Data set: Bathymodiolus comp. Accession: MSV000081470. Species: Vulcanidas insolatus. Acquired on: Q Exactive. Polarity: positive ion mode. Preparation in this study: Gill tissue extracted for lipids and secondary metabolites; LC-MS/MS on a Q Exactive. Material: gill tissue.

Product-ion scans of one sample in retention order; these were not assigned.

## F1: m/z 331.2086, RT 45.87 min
[98.985, 1330]
[240.867, 384]
[258.877, 1875]
[268.263, 1260]
[269.267, 8105]
[270.270, 1200]
[284.856, 673]
[302.867, 2215]
[303.868, 205]
[331.209, 9999]

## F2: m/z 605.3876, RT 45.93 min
[50.960, 102]
[66.923, 1019]
[90.977, 238]
[115.861, 98]
[117.909, 114]
[280.264, 124]
[525.307, 116]
[527.308, 131]
[537.882, 116]
[605.387, 9999]

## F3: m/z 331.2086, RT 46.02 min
[98.985, 1647]
[240.867, 366]
[258.877, 2102]
[268.264, 1175]
[269.267, 8500]
[270.270, 1166]
[284.856, 642]
[302.867, 2634]
[303.867, 237]
[331.209, 9999]

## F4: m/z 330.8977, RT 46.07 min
[98.985, 1520]
[240.867, 328]
[257.880, 203]
[258.877, 1697]
[268.263, 1417]
[269.267, 9999]
[270.270, 1001]
[284.856, 585]
[301.871, 198]
[302.867, 2021]

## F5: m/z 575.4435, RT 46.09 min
[55.055, 2365]
[90.977, 4273]
[95.086, 2777]
[252.047, 2095]
[258.259, 2270]
[270.877, 2873]
[351.658, 2312]
[418.256, 2247]
[459.919, 2411]
[557.425, 9999]

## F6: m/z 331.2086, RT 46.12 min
[98.985, 1631]
[240.866, 390]
[258.877, 2009]
[268.263, 1166]
[269.267, 8124]
[270.269, 1172]
[284.856, 651]
[302.867, 2556]
[303.868, 277]
[331.209, 9999]

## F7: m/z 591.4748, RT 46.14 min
[59.050, 298]
[81.070, 402]
[89.060, 345]
[90.977, 378]
[139.015, 1208]
[256.912, 302]
[497.108, 649]
[559.448, 9999]
[560.455, 1947]
[591.475, 3071]

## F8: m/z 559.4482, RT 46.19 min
[57.034, 430]
[57.071, 374]
[59.050, 6931]
[60.053, 430]
[117.091, 1788]
[278.949, 1157]
[362.782, 412]
[364.779, 399]
[439.339, 316]
[559.446, 9999]

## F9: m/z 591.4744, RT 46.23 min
[67.080, 1162]
[81.070, 269]
[89.060, 271]
[139.015, 1110]
[254.916, 735]
[256.914, 309]
[545.367, 326]
[559.448, 9999]
[560.451, 1792]
[591.476, 3581]

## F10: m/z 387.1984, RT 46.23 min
[60.082, 880]
[90.977, 807]
[149.023, 2832]
[212.952, 1978]
[247.094, 1777]
[256.942, 2034]
[263.089, 1709]
[274.953, 9999]
[287.146, 8678]
[387.197, 4759]

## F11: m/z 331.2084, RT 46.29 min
[98.984, 1378]
[240.866, 402]
[258.877, 2063]
[268.263, 1183]
[269.267, 7851]
[270.270, 1262]
[284.856, 634]
[302.867, 2468]
[303.867, 257]
[331.209, 9999]

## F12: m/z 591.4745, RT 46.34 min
[59.050, 593]
[67.031, 630]
[67.035, 229]
[81.070, 466]
[89.060, 462]
[98.984, 179]
[139.015, 662]
[559.448, 9999]
[560.451, 1883]
[591.475, 3667]
